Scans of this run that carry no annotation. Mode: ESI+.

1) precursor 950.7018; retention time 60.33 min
-----
193.9631 [0.13],
194.8501 [0.12],
490.4907 [0.35],
491.5753 [0.14],
630.7085 [0.24],
734.3333 [0.31],
765.6224 [0.37],
782.2242 [0.13],
805.8152 [0.14],
806.8881 [0.26],
843.5402 [0.15],
852.9019 [0.18],
864.6934 [0.35],
869.0856 [0.31],
890.8176 [0.79],
891.8738 [0.39],
903.7971 [0.19],
906.4089 [0.30],
912.9172 [0.27],
928.2410 [0.47],
932.3110 [0.69],
933.0740 [1.00]
-----

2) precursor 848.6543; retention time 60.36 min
-----
183.9644 [1.00],
313.0964 [0.03],
480.2659 [0.02],
536.6141 [0.02],
578.4473 [0.02],
582.4293 [0.06],
584.7445 [0.02],
665.6987 [0.09],
707.6426 [0.15],
761.6499 [0.03],
786.6611 [0.02],
789.7053 [0.18],
830.6611 [0.06]
-----

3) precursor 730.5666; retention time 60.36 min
-----
95.0845 [0.02],
135.1151 [0.02],
184.0709 [0.32],
265.2491 [0.02],
266.2808 [0.02],
294.3122 [0.03],
337.2701 [0.03],
338.2733 [0.05],
339.2851 [1.00],
340.2883 [0.08],
341.2916 [0.05],
353.3006 [0.04],
364.2568 [0.09],
367.3160 [0.55],
392.2873 [0.19],
589.5490 [0.07]
-----

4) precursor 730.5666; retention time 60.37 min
-----
166.8667 [0.30],
188.9382 [0.13],
322.2709 [0.28],
390.0669 [0.16],
393.3660 [0.12],
419.2585 [0.28],
439.5178 [0.16],
488.5797 [0.14],
509.9025 [0.19],
550.1844 [0.70],
564.9835 [0.13],
572.1929 [0.32],
627.6876 [0.33],
632.6483 [0.47],
635.2144 [0.33],
639.0269 [0.38],
675.4188 [1.00],
701.5829 [0.46],
706.7683 [0.15]
-----

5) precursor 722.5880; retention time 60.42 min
-----
184.0709 [1.00],
185.0744 [0.26],
186.0751 [0.10],
722.5882 [0.04]
-----

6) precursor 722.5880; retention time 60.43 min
-----
184.0325 [1.00],
185.0907 [0.07],
185.9527 [0.05],
251.7292 [0.03],
332.7434 [0.04],
347.1143 [0.06],
354.3931 [0.04],
381.3453 [0.03],
387.4562 [0.03],
409.6895 [0.09],
515.7169 [0.03],
538.6071 [0.11],
577.5571 [0.37],
598.6788 [0.10],
599.6534 [0.32],
624.5767 [0.06],
635.7311 [0.03],
642.5330 [0.04],
666.3729 [0.04],
679.4872 [0.08],
704.8909 [0.06],
722.5977 [0.62]
-----

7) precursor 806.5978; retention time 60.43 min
-----
91.0532 [0.03],
93.0687 [0.06],
95.0844 [0.07],
97.1001 [0.03],
107.0842 [0.05],
109.0997 [0.05],
119.0843 [0.03],
121.0994 [0.07],
131.0836 [0.02],
133.0986 [0.03],
135.1151 [0.05],
146.9797 [0.22],
184.0708 [0.77],
185.0748 [0.07],
186.0748 [0.06],
292.2959 [0.07],
389.2993 [0.10],
390.2730 [0.18],
417.3311 [1.00],
623.4825 [0.03],
623.5450 [0.03],
747.5189 [0.12]
-----

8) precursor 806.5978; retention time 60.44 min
-----
184.0126 [0.04],
320.9860 [0.03],
390.2322 [0.27],
417.3213 [0.09],
418.3278 [0.04],
444.3726 [0.03],
478.4168 [0.02],
623.5417 [0.05],
665.4369 [0.03],
677.9412 [0.03],
747.5276 [1.00],
763.4877 [0.05],
788.7136 [0.15],
806.5929 [0.20]
-----

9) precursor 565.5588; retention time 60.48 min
-----
281.2921 [0.24],
282.2758 [0.97],
299.3023 [0.34],
309.3228 [0.24],
310.3066 [1.00],
327.3330 [0.33]
-----

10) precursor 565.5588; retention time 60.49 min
-----
281.2921 [0.82],
282.3535 [0.24],
283.3296 [0.03],
309.3188 [1.00],
310.3764 [0.23],
314.1845 [0.03],
322.3281 [0.03],
327.3391 [0.41],
328.3952 [0.03],
509.3470 [0.03],
546.7842 [0.06],
547.6288 [0.16],
548.6107 [0.08]
-----

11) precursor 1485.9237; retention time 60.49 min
-----
389.1769 [0.48],
392.3880 [0.47],
393.3595 [0.45],
409.1275 [0.45],
628.7135 [0.37],
641.0290 [0.48],
708.3298 [0.80],
721.8271 [0.47],
744.7354 [0.37],
751.6272 [0.54],
754.5582 [0.95],
756.6309 [0.46],
761.6127 [0.55],
768.7117 [0.56],
781.5580 [0.42],
782.6956 [1.00],
810.5646 [0.41],
822.0366 [0.48],
1120.6447 [0.40],
1421.8557 [0.39],
1457.8356 [0.45],
1468.9044 [0.64]
-----

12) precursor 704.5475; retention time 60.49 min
-----
95.0845 [0.04],
109.0999 [0.03],
184.0710 [0.39],
185.0745 [0.04],
239.2338 [0.03],
257.2442 [0.06],
294.3120 [0.10],
313.2699 [1.00],
339.2852 [0.02],
340.2883 [0.04],
341.2993 [0.05],
392.2876 [0.15]
-----

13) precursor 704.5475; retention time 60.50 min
-----
160.8531 [0.11],
194.0908 [0.48],
288.3231 [0.08],
383.0227 [0.20],
385.8224 [0.32],
395.7845 [0.28],
415.1736 [0.14],
486.5228 [0.12],
514.9764 [0.13],
563.8231 [0.82],
642.9967 [0.10],
675.6669 [0.12],
677.8342 [0.16],
685.7111 [0.91],
686.8398 [1.00]
-----

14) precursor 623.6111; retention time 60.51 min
-----
215.1917 [0.06],
251.0743 [0.03],
265.1863 [0.10],
267.2386 [0.03],
283.2034 [0.05],
295.0243 [0.03],
311.3629 [0.03],
339.3220 [0.22],
353.2598 [0.06],
395.3203 [0.07],
405.2101 [0.04],
452.3413 [0.11],
511.3294 [0.10],
545.2004 [0.04],
550.6986 [0.03],
559.9008 [0.08],
564.4835 [0.09],
565.7035 [0.21],
567.4138 [0.39],
605.6733 [1.00],
606.4547 [0.14],
619.3426 [0.08]
-----

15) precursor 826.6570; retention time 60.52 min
-----
184.0231 [1.00],
185.0053 [0.20],
186.0620 [0.05],
641.7437 [0.20],
643.5679 [0.02],
685.6066 [0.13],
766.5931 [0.02],
767.6014 [0.35],
808.8583 [0.05]
-----

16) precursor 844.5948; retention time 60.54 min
-----
95.0843 [0.03],
109.1002 [0.02],
135.1164 [0.02],
146.9798 [0.37],
164.0060 [0.02],
184.0708 [1.00],
185.0744 [0.10],
186.0752 [0.08],
307.2965 [0.03],
397.1833 [0.05],
639.5641 [0.06],
659.5872 [0.16],
661.5435 [0.25],
703.5496 [0.04],
785.5355 [0.32]
-----

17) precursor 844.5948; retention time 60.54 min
-----
397.1997 [0.02],
479.2791 [0.02],
508.7975 [0.02],
659.6832 [0.02],
661.6537 [0.06],
702.4546 [0.03],
703.5275 [0.02],
721.4974 [0.17],
765.9607 [0.03],
785.5870 [1.00],
787.8790 [0.03],
801.6736 [0.05],
826.7532 [0.05]
-----

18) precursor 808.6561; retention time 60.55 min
-----
95.0845 [0.02],
146.9800 [0.05],
184.0709 [0.15],
252.2655 [0.19],
264.2653 [1.00],
266.2807 [0.02],
282.2756 [0.10],
616.5951 [0.04],
628.5946 [0.13],
630.6104 [0.06],
646.6049 [0.03],
749.5378 [0.04]
-----

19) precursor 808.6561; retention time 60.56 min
-----
264.2064 [0.03],
616.6366 [0.06],
628.6225 [1.00],
630.6415 [0.11],
646.6102 [0.43],
749.5555 [0.04]
-----

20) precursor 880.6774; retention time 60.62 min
-----
222.2667 [0.25],
255.2557 [0.13],
312.3436 [0.21],
402.4402 [0.16],
416.3459 [0.12],
492.5358 [0.16],
546.5427 [0.16],
552.7760 [0.17],
570.2698 [0.18],
576.3049 [0.24],
583.3613 [0.14],
602.1354 [0.21],
626.3799 [0.20],
663.2944 [0.15],
697.4304 [0.27],
739.1619 [0.26],
751.6071 [0.15],
778.0549 [0.12],
820.8821 [0.27],
821.6816 [1.00],
822.4006 [0.13],
862.5675 [0.46]
-----

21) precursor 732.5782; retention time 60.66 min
-----
184.0709 [1.00],
339.2850 [0.03],
340.2883 [0.05],
341.2914 [0.03],
364.2568 [0.03],
365.2599 [0.03],
367.3162 [0.12],
368.3194 [0.21],
369.3226 [0.14]
-----

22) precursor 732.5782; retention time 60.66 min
-----
166.1425 [0.04],
184.0282 [1.00],
201.1248 [0.03],
233.1042 [0.04],
246.2137 [0.05],
340.1735 [0.04],
364.2963 [0.04],
366.3445 [0.10],
367.2878 [0.11],
368.4081 [0.07],
369.3316 [0.07],
393.4464 [0.07],
394.3375 [0.06],
444.9399 [0.05],
475.4166 [0.07],
512.2069 [0.04],
534.9276 [0.07],
598.3501 [0.03],
628.7259 [0.07],
653.7729 [0.11],
713.6101 [0.18],
714.9397 [0.06]
-----

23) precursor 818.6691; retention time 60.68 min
-----
183.9896 [0.12],
326.2322 [0.04],
328.3245 [0.03],
370.8800 [0.06],
383.4431 [0.03],
430.1676 [0.10],
438.9078 [0.03],
458.5021 [0.03],
494.3451 [0.05],
505.5746 [0.03],
550.3080 [0.05],
564.5270 [0.04],
566.4036 [0.06],
625.2927 [0.04],
664.3948 [0.07],
675.2172 [0.08],
683.1406 [0.07],
700.8690 [0.03],
720.6493 [0.12],
731.5475 [0.07],
759.6622 [1.00],
775.6063 [0.19]
-----

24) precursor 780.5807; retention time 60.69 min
-----
91.0534 [0.02],
93.0689 [0.04],
95.0845 [0.04],
105.0687 [0.04],
107.0844 [0.02],
109.0999 [0.02],
119.0841 [0.02],
121.0997 [0.04],
133.0995 [0.03],
135.1154 [0.04],
294.3117 [0.12],
389.3001 [1.00],
392.2874 [0.21]
-----

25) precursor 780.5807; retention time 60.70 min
-----
389.2871 [0.44],
392.2825 [1.00],
762.6028 [0.21]
-----

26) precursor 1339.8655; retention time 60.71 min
-----
389.3073 [0.38],
462.0407 [0.14],
543.6451 [0.24],
567.8311 [0.14],
612.7590 [0.21],
632.5237 [0.19],
636.8892 [0.17],
690.2230 [0.24],
735.3107 [0.25],
853.8773 [0.20],
956.8395 [0.20],
1015.9504 [0.37],
1118.7380 [0.20],
1136.7260 [0.44],
1145.7755 [0.13],
1193.0013 [0.26],
1241.2085 [0.19],
1255.0186 [0.16],
1274.3333 [0.24],
1282.0468 [0.14],
1321.7961 [1.00],
1322.9514 [0.21]
-----

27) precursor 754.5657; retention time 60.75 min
-----
93.0688 [0.11],
95.0845 [0.13],
107.0842 [0.09],
109.0999 [0.07],
119.0841 [0.05],
120.9646 [0.05],
121.0997 [0.13],
123.1153 [0.05],
129.0530 [0.11],
131.0840 [0.05],
135.1151 [0.10],
145.0993 [0.05],
149.1305 [0.05],
159.1147 [0.06],
164.0062 [0.06],
205.1922 [0.12],
271.2387 [0.16],
294.3120 [0.17],
363.2849 [1.00],
391.3157 [0.11],
392.2875 [0.34],
710.5078 [0.05]
-----

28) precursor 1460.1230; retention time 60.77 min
-----
339.2900 [0.03],
364.1991 [0.18],
367.2879 [0.07],
392.1972 [0.13],
589.6425 [0.17],
712.6134 [0.07],
729.8478 [0.07],
730.5547 [1.00],
952.7618 [0.16],
980.7548 [0.08]
-----

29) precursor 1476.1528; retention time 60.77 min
-----
434.3414 [0.09],
601.6812 [0.08],
605.5319 [1.00],
631.6681 [0.17],
716.5510 [0.35],
718.6722 [0.28],
730.7776 [0.18],
732.6074 [0.12],
746.7147 [0.20],
772.8214 [0.52],
786.6633 [0.37],
885.7876 [0.08],
911.7148 [0.13],
927.6494 [0.09],
955.7268 [0.27],
956.5511 [0.50],
982.3829 [0.11],
1130.0698 [0.13],
1415.8462 [0.12],
1450.2205 [0.09],
1458.1642 [0.10],
1473.6777 [0.23]
-----

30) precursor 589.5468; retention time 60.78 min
-----
91.0532 [0.06],
93.0688 [0.35],
95.0844 [1.00],
97.0638 [0.32],
97.1001 [0.52],
107.0843 [0.35],
109.0999 [0.67],
111.0793 [0.08],
111.1154 [0.25],
121.0996 [0.78],
123.1153 [0.27],
135.1151 [0.61],
137.1308 [0.13],
149.1304 [0.26],
151.1462 [0.07],
163.1461 [0.13],
177.1604 [0.06],
247.2397 [0.07],
265.2492 [0.09],
279.2647 [0.88],
307.2956 [0.60],
571.5364 [0.07]
-----

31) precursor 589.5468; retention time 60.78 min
-----
149.0473 [0.42],
151.1182 [0.28],
187.1870 [0.19],
222.2518 [0.18],
252.2776 [1.00],
265.1287 [0.23],
266.1068 [0.18],
277.1515 [0.19],
279.2169 [0.89],
307.2116 [0.63],
315.1096 [0.23],
320.7408 [0.20],
341.4072 [0.18],
361.0893 [0.26],
435.0872 [0.23],
516.2991 [0.18],
532.4583 [0.20],
533.6767 [0.19],
562.7318 [0.22],
567.2249 [0.16],
571.8417 [0.46],
572.6176 [0.34]
-----

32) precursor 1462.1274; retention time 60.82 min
-----
339.3120 [0.05],
340.2899 [0.07],
364.2305 [0.13],
365.1162 [0.04],
367.3578 [0.05],
368.4567 [0.04],
392.2620 [0.19],
393.3221 [0.10],
589.5082 [0.11],
590.6226 [0.22],
591.6644 [0.04],
713.6893 [0.05],
730.6006 [0.50],
731.5989 [1.00],
732.6183 [0.64],
756.5735 [0.04],
953.9147 [0.09],
954.8105 [0.09],
981.2738 [0.03],
981.9633 [0.07],
982.8705 [0.13],
1320.7579 [0.03]
-----

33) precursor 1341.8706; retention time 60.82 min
-----
594.3352 [0.17],
655.2761 [0.22],
709.6711 [0.21],
748.8348 [0.26],
792.8425 [0.14],
808.6862 [0.12],
855.8781 [0.45],
903.0186 [0.13],
922.1270 [0.12],
972.8247 [0.18],
1000.1718 [0.14],
1023.0967 [0.18],
1043.3521 [0.40],
1071.4482 [0.22],
1083.5217 [0.18],
1121.2694 [0.26],
1125.4556 [0.18],
1137.9330 [0.31],
1281.4049 [0.21],
1323.8074 [1.00],
1324.8876 [0.62],
1325.8113 [0.17]
-----

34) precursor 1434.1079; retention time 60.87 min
-----
294.1571 [0.03],
307.2743 [0.03],
313.2806 [0.04],
364.2771 [0.11],
392.3434 [0.38],
462.3259 [0.04],
563.6973 [0.12],
589.6562 [0.16],
686.7092 [0.08],
704.6287 [0.55],
712.5928 [0.05],
730.5900 [1.00],
731.7653 [0.04],
798.7533 [0.03],
926.8915 [0.11],
954.8887 [0.10],
978.4799 [0.04],
979.9860 [0.06],
980.9717 [0.20],
981.8927 [0.03],
1340.2505 [0.03],
1416.0474 [0.05]
-----

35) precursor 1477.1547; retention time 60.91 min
-----
605.5594 [0.35],
606.6442 [1.00],
706.6130 [0.58],
720.6729 [0.54],
730.6567 [0.26],
731.6646 [0.22],
732.6263 [0.64],
744.8384 [0.14],
746.6945 [0.56],
747.7992 [0.35],
748.7814 [0.58],
758.7936 [0.22],
760.7726 [0.31],
772.6655 [0.98],
774.7669 [0.13],
835.5443 [0.16],
955.8224 [0.15],
999.3445 [0.16],
1071.9084 [0.12],
1300.8042 [0.10],
1419.1055 [0.14],
1460.4088 [0.30]
-----

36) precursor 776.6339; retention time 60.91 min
-----
124.9983 [0.03],
184.0709 [1.00],
185.0744 [0.24],
186.0752 [0.12]
-----

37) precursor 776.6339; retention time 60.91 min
-----
183.9957 [1.00],
185.0094 [0.31],
185.9651 [0.13],
591.6007 [0.03],
635.6514 [0.02],
652.6615 [0.02],
733.5822 [0.06]
-----

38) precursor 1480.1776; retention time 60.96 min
-----
706.6080 [0.13],
707.8337 [0.19],
718.6362 [0.10],
720.6788 [0.96],
732.6252 [0.38],
734.6791 [1.00],
746.6694 [0.64],
747.7802 [0.10],
748.7714 [0.67],
750.1794 [0.16],
760.6580 [0.78],
761.8138 [0.23],
762.8019 [0.12],
772.9952 [0.09],
773.9185 [0.14],
774.7746 [0.30],
917.8010 [0.24],
931.8719 [0.09],
943.7207 [0.09],
956.6459 [0.09],
1321.3248 [0.10],
1421.3771 [0.15]
-----

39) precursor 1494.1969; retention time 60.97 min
-----
720.5960 [0.32],
721.6738 [0.45],
722.7824 [0.11],
735.6665 [0.07],
744.5950 [0.10],
746.6781 [1.00],
747.6695 [0.64],
748.6759 [0.77],
749.7124 [0.09],
760.7779 [0.25],
761.7688 [0.12],
762.8166 [0.13],
772.6689 [0.33],
773.7416 [0.34],
774.7020 [0.08],
786.7050 [0.06],
787.8359 [0.06],
928.0696 [0.05],
929.8250 [0.06],
930.9637 [0.06],
956.1637 [0.08],
1434.4381 [0.15]
-----

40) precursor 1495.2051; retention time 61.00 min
-----
746.7087 [0.12],
747.6779 [0.15],
748.6572 [1.00],
749.6350 [0.20],
750.6035 [0.04],
760.6572 [0.03],
761.6920 [0.03],
762.6365 [0.15],
763.7197 [0.03],
930.8123 [0.02],
931.7124 [0.08],
1437.2430 [0.04]
-----

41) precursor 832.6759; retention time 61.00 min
-----
184.0604 [0.30],
337.9960 [0.20],
386.4222 [0.38],
387.3566 [0.13],
446.2986 [0.09],
447.4416 [0.60],
448.4851 [0.49],
478.3125 [0.11],
510.4628 [0.11],
550.4729 [0.11],
562.6296 [0.11],
592.7544 [0.15],
647.6695 [0.51],
670.9484 [0.13],
691.7791 [0.51],
729.6685 [0.11],
730.7317 [0.16],
731.4421 [0.12],
738.8044 [0.10],
769.6846 [0.19],
773.6610 [1.00],
814.6508 [0.67]
-----

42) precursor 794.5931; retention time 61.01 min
-----
146.9800 [0.43],
184.0710 [0.44],
307.2957 [0.09],
589.5475 [0.16],
611.5300 [0.14],
735.5208 [1.00],
794.5931 [0.31]
-----

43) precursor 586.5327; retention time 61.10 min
-----
149.8493 [0.27],
216.0055 [0.44],
256.2014 [0.37],
264.1901 [1.00],
268.1385 [0.18],
271.1777 [0.11],
354.2803 [0.61],
418.9267 [0.42],
471.2078 [0.20],
569.6910 [0.46]
-----

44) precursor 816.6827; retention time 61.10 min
-----
124.9984 [0.03],
184.0709 [1.00],
185.0744 [0.23],
186.0751 [0.12]
-----

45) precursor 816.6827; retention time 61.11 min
-----
183.9894 [1.00],
184.9721 [0.33],
185.9867 [0.18],
186.9769 [0.02],
631.5831 [0.07],
757.5938 [0.13],
773.5955 [0.02],
798.7316 [0.23],
816.6925 [0.07]
-----

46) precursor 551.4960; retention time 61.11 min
-----
95.0845 [1.00],
97.1001 [0.26],
109.0999 [0.65],
111.1155 [0.06],
123.1154 [0.30],
125.1309 [0.02],
137.1308 [0.11],
151.1464 [0.04],
165.1616 [0.03],
184.0712 [0.03],
221.2236 [0.03],
239.2336 [0.10],
439.1979 [0.02],
551.4949 [0.14]
-----

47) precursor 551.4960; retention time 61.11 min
-----
123.0952 [0.11],
137.0096 [0.15],
165.1739 [0.14],
212.0567 [0.16],
235.7662 [0.34],
239.2915 [1.00],
267.2857 [0.09],
267.9654 [0.16],
290.8865 [0.13],
328.1208 [0.08],
439.1677 [0.60],
462.1804 [0.12],
495.4294 [0.65],
498.9545 [0.11]
-----

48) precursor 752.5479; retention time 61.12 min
-----
120.9646 [0.11],
145.9958 [0.03],
164.0062 [0.26],
184.0708 [1.00],
185.0744 [0.37],
186.0751 [0.31],
187.0787 [0.06],
307.2954 [0.07],
361.2692 [0.03],
414.2682 [0.02],
441.2316 [0.06],
589.5471 [0.09],
611.5286 [0.07],
709.5049 [0.36],
752.5460 [0.08]
-----

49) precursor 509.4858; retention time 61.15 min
-----
95.0844 [1.00],
97.1000 [0.44],
99.1158 [0.15],
104.1056 [0.19],
109.0999 [0.63],
111.1153 [0.28],
113.1314 [0.11],
123.1153 [0.38],
137.1305 [0.22],
137.9832 [0.05],
151.1456 [0.07],
173.8190 [0.05],
175.7914 [0.04],
193.1923 [0.08],
211.2028 [0.56],
229.2129 [0.21],
258.2131 [0.05],
269.2433 [0.39],
366.0014 [0.04],
413.7221 [0.05],
429.3512 [0.05],
509.4872 [0.57]
-----

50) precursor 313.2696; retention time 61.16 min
-----
95.0844 [0.56],
97.1000 [0.16],
99.0791 [0.02],
101.0584 [0.02],
103.0741 [0.09],
109.0998 [0.33],
111.1152 [0.04],
117.0895 [0.04],
121.1000 [0.02],
123.1152 [0.15],
131.1047 [0.02],
135.1154 [0.02],
137.1307 [0.05],
149.1302 [0.02],
151.1463 [0.02],
159.1361 [0.01],
173.1508 [0.02],
187.1668 [0.01],
221.2231 [0.02],
239.2335 [0.05],
257.2440 [0.24],
313.2694 [1.00]
-----

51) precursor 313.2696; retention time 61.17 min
-----
69.0599 [0.04],
81.8678 [0.02],
83.0569 [0.12],
97.1194 [0.11],
123.1135 [0.24],
125.0521 [0.09],
130.9767 [0.04],
137.0867 [0.18],
151.1402 [0.04],
165.1448 [0.02],
191.2372 [0.03],
201.2588 [0.04],
221.2272 [0.12],
239.2302 [0.84],
254.1805 [0.03],
257.2220 [1.00],
257.8768 [0.02]
-----

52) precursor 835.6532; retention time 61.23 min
-----
146.9798 [0.11],
612.5996 [0.02],
652.5921 [1.00],
776.5824 [0.37],
835.6556 [0.03]
-----

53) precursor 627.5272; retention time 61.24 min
-----
121.0996 [0.07],
131.0838 [0.07],
145.0992 [0.06],
159.1148 [0.07],
161.1304 [0.07],
171.1147 [0.07],
173.1305 [0.06],
185.1300 [0.07],
199.1451 [0.08],
201.1610 [0.07],
211.1452 [0.06],
213.1609 [0.10],
215.1767 [0.06],
223.1454 [0.06],
227.1765 [0.13],
269.2231 [0.21],
283.2384 [0.15],
293.2228 [0.43],
311.2328 [1.00],
329.2434 [0.08],
385.2681 [0.09],
627.5255 [0.72]
-----

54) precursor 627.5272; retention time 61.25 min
-----
145.0297 [0.25],
203.1740 [0.29],
262.3131 [0.62],
265.2445 [0.79],
293.2619 [1.00],
297.2350 [0.27],
308.7332 [0.24],
311.3767 [0.27],
313.2979 [0.22],
314.3501 [0.24],
315.2234 [0.44],
327.2286 [0.39],
343.2227 [0.22],
353.1604 [0.31],
361.0997 [0.33],
371.3680 [0.27],
385.4264 [0.41],
387.1987 [0.34],
535.5261 [0.63],
571.6061 [0.38],
609.7665 [0.47],
623.3898 [0.60]
-----

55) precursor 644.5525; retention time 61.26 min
-----
145.0035 [0.12],
191.0911 [0.23],
200.1075 [0.06],
264.3088 [0.49],
278.1378 [0.16],
293.1673 [0.05],
296.6977 [0.09],
325.3976 [0.05],
329.1780 [0.08],
344.2458 [0.08],
366.1731 [0.19],
385.3710 [0.05],
401.3664 [0.07],
422.6681 [0.08],
440.9494 [0.08],
501.8857 [0.06],
526.4583 [0.05],
543.8752 [0.06],
552.5508 [0.28],
576.9464 [0.10],
626.6321 [1.00]
-----

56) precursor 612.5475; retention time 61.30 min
-----
264.2455 [1.00],
313.3241 [0.13],
339.3466 [0.10],
349.2679 [0.02],
357.0777 [0.02],
388.3351 [0.04],
577.5989 [0.16],
594.7462 [0.03],
595.7775 [0.08]
-----

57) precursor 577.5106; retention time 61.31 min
-----
93.0688 [0.03],
95.0844 [0.50],
97.1000 [0.23],
99.0794 [0.02],
107.0843 [0.05],
109.0999 [0.36],
111.1155 [0.10],
121.0997 [0.15],
123.1154 [0.16],
125.1309 [0.03],
135.1151 [0.16],
137.1307 [0.08],
149.1304 [0.08],
151.1461 [0.05],
163.1460 [0.04],
165.1615 [0.04],
177.1612 [0.02],
221.2233 [0.03],
239.2336 [0.12],
247.2386 [0.08],
265.2492 [0.19],
577.5110 [1.00]
-----

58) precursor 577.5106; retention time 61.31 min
-----
111.9049 [0.04],
136.0714 [0.07],
137.1062 [0.07],
149.0720 [0.19],
165.1125 [0.11],
201.1346 [0.17],
212.1129 [0.04],
220.2090 [0.10],
237.2968 [0.06],
239.2536 [0.35],
247.1787 [0.27],
265.2135 [1.00],
266.2716 [0.33],
293.2328 [0.10],
314.2841 [0.18],
341.2277 [0.07],
417.1723 [0.08],
448.4882 [0.08],
453.4410 [0.05],
504.7725 [0.09],
521.3503 [0.04],
524.9990 [0.05]
-----

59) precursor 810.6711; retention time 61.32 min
-----
124.9983 [0.05],
146.9798 [0.14],
184.0707 [1.00],
207.9954 [0.02],
262.2491 [0.12],
263.2524 [0.12],
627.5811 [0.09]
-----

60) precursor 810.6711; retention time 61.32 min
-----
184.0404 [0.04],
384.3250 [0.04],
618.7289 [0.07],
628.6857 [0.15],
629.6498 [0.20],
630.6916 [1.00],
631.8558 [0.06],
632.7507 [0.09],
646.7446 [0.03],
647.7045 [0.13],
648.7045 [0.48],
751.6228 [0.23]
-----

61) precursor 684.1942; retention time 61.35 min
-----
147.0640 [0.04],
149.0430 [0.42],
167.0534 [0.07],
207.0296 [0.05],
221.0816 [0.47],
223.0608 [0.08],
225.0399 [0.35],
239.0919 [0.19],
266.9957 [0.06],
281.0477 [0.16],
285.0063 [0.29],
299.0581 [0.17],
324.9826 [0.04],
341.0140 [0.83],
342.9936 [0.03],
355.0657 [0.60],
359.0240 [1.00],
400.9797 [0.15],
415.0314 [0.02],
418.9898 [0.08],
429.0832 [0.23],
474.9979 [0.05]
-----

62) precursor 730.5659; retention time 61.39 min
-----
95.0844 [0.03],
97.1000 [0.03],
109.0999 [0.03],
121.0996 [0.03],
135.1151 [0.04],
247.2386 [0.02],
265.2489 [0.03],
294.3118 [0.07],
339.2849 [1.00],
364.2567 [0.04],
367.3159 [0.22],
392.2874 [0.17]
-----

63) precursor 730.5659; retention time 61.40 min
-----
339.2263 [0.24],
364.2900 [0.14],
367.4244 [0.07],
392.2954 [1.00],
712.5813 [0.16]
-----

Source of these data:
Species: Homo sapiens
MS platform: LTQ Orbitrap Velos
Preparation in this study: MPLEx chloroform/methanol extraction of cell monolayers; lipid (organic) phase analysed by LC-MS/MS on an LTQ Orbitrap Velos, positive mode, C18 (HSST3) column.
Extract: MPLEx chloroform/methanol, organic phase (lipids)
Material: cultured lung cells, lipid extract
Method: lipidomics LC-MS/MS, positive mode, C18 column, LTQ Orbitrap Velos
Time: 24 h
Treatment: mock infection
Strain: Calu-3
Title: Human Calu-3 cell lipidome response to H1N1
